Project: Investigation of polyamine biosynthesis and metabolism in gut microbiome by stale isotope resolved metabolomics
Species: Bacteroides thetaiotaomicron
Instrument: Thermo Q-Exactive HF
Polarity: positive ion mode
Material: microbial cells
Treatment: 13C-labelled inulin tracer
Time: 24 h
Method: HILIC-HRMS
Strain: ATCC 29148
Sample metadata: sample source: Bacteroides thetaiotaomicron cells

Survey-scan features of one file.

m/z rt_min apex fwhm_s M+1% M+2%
75.0324 5.95 2.5e5 8 - -
134.1088 5.96 9.0e5 17 - -
132.0866 5.96 2.9e5 13 - -
87.0941 5.96 2.6e5 13 - -
253.1296 5.97 1.1e6 28 - -
133.1078 5.97 1.1e6 12 - -
207.0978 5.97 8.5e5 36 - -
132.1129 5.97 4.5e5 13 - -
132.1197 5.97 2.9e5 13 - -
304.8723 5.97 2.8e5 6 - -
210.0793 5.97 2.7e5 13 - -
132.1296 5.97 2.4e5 10 - -
221.0922 5.98 1.5e6 15 17 -
258.2793 5.98 1.0e6 29 - -
248.1243 5.98 9.3e5 53 - -
216.0981 5.98 4.6e5 15 - -
375.1876 5.98 4.4e5 28 - -
275.1351 5.98 2.8e5 18 - -
400.7189 5.98 2.6e5 8 - -
169.0584 5.98 2.5e5 12 - -
286.1050 5.98 2.3e5 20 - -
470.4400 5.99 2.7e6 42 - -
132.1881 5.99 1.8e6 3 - -
247.1290 5.99 1.4e6 79 - -
261.1447 5.99 1.3e6 74 - -
132.0146 5.99 9.5e5 3 - -
132.1114 5.99 8.6e5 9 - -
370.2338 5.99 6.9e5 34 - -
132.0172 5.99 6.9e5 3 - -
243.1454 5.99 5.2e5 10 - -
131.9975 5.99 4.5e5 7 - -
235.1190 5.99 2.2e5 4 - -
86.1015 6.00 2.2e5 5 - -
186.2219 6.00 1.9e5 22 - -
87.1007 6.04 1.8e6 5 - -
467.4210 6.04 5.5e5 11 - -
441.4052 6.04 3.3e5 14 - -
262.1482 6.06 2.4e5 18 - -
102.1282 6.07 2.1e6 24 - -
90.0555 6.07 3.1e5 47 - -
204.1233 6.07 2.7e5 13 - -
127.0505 6.07 1.9e5 18 - -
169.0973 6.08 1.9e5 24 - -
315.6733 6.10 2.1e5 10 - -
104.0710 6.11 1.6e6 2 - -
132.0148 6.11 1.2e6 5 - -
269.1609 6.11 5.1e5 12 21 -
86.0939 6.12 2.2e5 11 - -
132.1880 6.13 1.2e6 5 - -
151.0578 6.13 3.1e5 7 - -
302.1347 6.13 2.1e5 28 - -
132.0964 6.15 1.7e6 11 - -
132.2066 6.17 5.8e5 4 - -
102.1282 6.18 2.2e6 4 - -
218.1137 6.18 8.1e5 42 - -
132.1137 6.19 3.0e5 4 - -
304.8704 6.20 4.6e5 2 - -
228.2324 6.22 1.5e6 26 16 -
150.0511 6.22 7.0e5 5 - -
440.7537 6.22 5.6e5 18 - -
186.0597 6.22 3.1e5 14 - -
61.0116 6.22 2.7e5 9 - -
259.1039 6.22 2.6e5 10 - -
150.0453 6.22 1.9e5 11 - -
316.1619 6.23 2.5e5 13 - -
132.1118 6.25 5.4e5 7 - -
315.1584 6.26 2.0e6 14 - -
132.0971 6.26 1.6e6 11 - -
151.0580 6.26 1.0e6 5 - -
134.0352 6.26 8.0e5 7 - -
69.0706 6.26 7.9e5 18 - -
152.0622 6.26 5.0e5 5 - -
388.1821 6.26 3.8e5 35 - -
61.0116 6.26 3.0e5 5 - -
138.1221 6.26 2.0e5 16 - -
144.1020 6.28 2.7e6 18 - -
132.1880 6.28 1.1e6 4 - -
333.1149 6.28 8.5e5 12 - -
135.0277 6.28 6.3e5 17 - -
176.1396 6.28 3.9e5 14 - -
118.0324 6.28 3.0e5 17 - -
441.2552 6.28 2.6e5 8 - -
542.2572 6.28 2.6e5 31 - -
86.1423 6.28 2.3e5 4 - -
118.0814 6.28 1.9e5 8 - -
132.0146 6.29 7.8e5 5 - -
166.0534 6.30 9.4e5 39 - -
130.0865 6.30 8.5e5 24 - -
299.6875 6.30 2.6e5 8 - -
151.0580 6.31 8.8e5 7 - -
102.0554 6.31 7.3e5 18 - -
132.2078 6.31 4.6e5 6 - -
120.0481 6.31 3.4e5 19 - -
112.0509 6.32 2.6e6 4 - -
134.0353 6.32 7.6e5 9 - -
102.0376 6.32 6.2e5 9 - -
131.9972 6.32 6.1e5 4 - -
149.9310 6.33 5.0e5 4 - -
150.1872 6.33 2.6e5 7 - -
102.1282 6.34 2.4e6 9 - -
61.0117 6.34 2.7e5 4 - -
311.3140 6.35 2.0e5 51 - -
86.1424 6.35 1.9e5 7 - -
487.3930 6.36 1.5e6 21 42 -
132.1883 6.36 9.1e5 7 - -
132.1085 6.36 8.0e5 16 - -
102.0377 6.36 6.2e5 8 - -
132.0172 6.36 5.3e5 5 - -
149.9559 6.36 4.7e5 5 - -
471.2200 6.36 2.9e5 8 - -
151.0553 6.37 3.4e5 15 - -
121.0320 6.37 2.9e5 20 - -
131.9331 6.37 2.3e5 2 - -
145.1054 6.37 2.2e5 14 - -
149.8540 6.37 2.2e5 5 - -
223.0939 6.39 4.1e5 8 - -
148.0428 6.40 1.9e6 20 - -
150.0549 6.40 1.7e6 7 - -
230.2481 6.40 1.3e6 24 - -
114.0917 6.40 1.2e6 30 - -
130.0865 6.40 9.2e5 13 - -
101.0795 6.40 7.1e5 119 - -
414.1986 6.40 6.6e5 26 20 -
269.0882 6.40 4.1e5 15 - -
127.0729 6.40 3.0e5 14 - -
275.1251 6.40 2.8e5 15 - -
132.1121 6.40 2.7e5 9 - -
150.0707 6.40 2.6e5 6 - -
180.0769 6.40 2.0e5 6 - -
213.1235 6.41 1.1e6 52 12 -
150.1628 6.41 7.7e5 8 - -
345.2497 6.41 5.6e5 18 - -
155.0928 6.41 3.6e5 15 - -
146.0271 6.41 3.3e5 20 - -
110.0717 6.41 2.1e5 15 - -
61.0117 6.41 2.1e5 4 - -
287.1715 6.41 2.1e5 17 - -
118.1595 6.42 2.0e5 4 - -
154.0725 6.46 1.1e6 14 - -
675.6764 6.46 4.5e5 17 - -
150.0658 6.46 4.4e5 7 - -
449.3853 6.46 3.1e5 12 29 -
113.0543 6.46 3.0e5 12 - -
337.3295 6.46 2.8e5 47 - -
304.8709 6.46 2.7e5 4 - -
150.0679 6.46 2.6e5 5 - -
123.0556 6.46 2.4e5 30 - -
231.2514 6.46 2.0e5 15 - -
226.0954 6.46 1.9e5 18 - -
245.1327 6.48 8.9e5 42 18 -
204.1062 6.48 2.5e5 24 - -
129.1025 6.49 2.5e6 3 - -
213.0985 6.49 1.8e6 62 - -
120.0811 6.50 5.8e5 2 - -
114.0666 6.50 5.6e5 4 - -
202.1804 6.50 4.4e5 4 - -
336.2282 6.50 3.2e5 11 - -
209.1033 6.50 2.9e5 10 - -
241.1548 6.50 2.7e5 48 - -
235.1191 6.50 2.7e5 5 - -
157.0973 6.51 2.0e5 32 - -
104.0713 6.52 2.0e6 4 7 -
676.6798 6.52 2.1e5 17 - -
187.1079 6.53 8.5e5 12 - -
118.0912 6.53 2.4e5 14 - -
115.0870 6.54 7.5e5 16 - -
334.3104 6.54 2.6e5 50 - -
212.1040 6.55 8.2e5 16 - -
300.1444 6.55 4.8e5 16 - -
384.4031 6.55 2.9e5 38 - -
203.1028 6.56 2.4e6 47 - -
72.0815 6.57 1.5e6 10 - -
326.1825 6.58 3.0e5 15 - -
466.4372 6.60 3.3e5 10 - -
280.1628 6.60 1.9e5 50 - -
266.1249 6.61 1.5e6 14 - -
114.0917 6.61 1.4e6 34 - -
289.1397 6.61 6.4e5 13 19 -
84.0814 6.61 5.8e5 11 - -
267.1089 6.61 5.0e5 32 - -
219.0976 6.62 2.5e5 33 - -
348.6695 6.62 2.4e5 14 - -
288.1080 6.62 2.4e5 18 - -
160.0759 6.62 2.3e5 16 - -
205.1065 6.64 3.8e5 13 - -
333.1922 6.64 2.2e5 10 - -
146.0602 6.65 7.5e5 15 - -
175.0868 6.65 7.3e5 16 - -
227.0792 6.65 4.0e5 15 - -
149.0235 6.65 3.9e5 44 - -
416.1855 6.65 2.4e5 15 - -
126.0552 6.65 2.2e5 42 - -
157.0762 6.66 8.4e5 15 9 -
118.0655 6.66 3.6e5 16 - -
144.0809 6.66 3.1e5 15 - -
86.0972 6.67 2.2e6 3 - -
221.0922 6.67 1.6e6 16 - -
252.1093 6.67 1.4e6 26 12 -
542.4320 6.67 1.1e6 16 39 -
158.0841 6.67 4.9e5 13 17 -
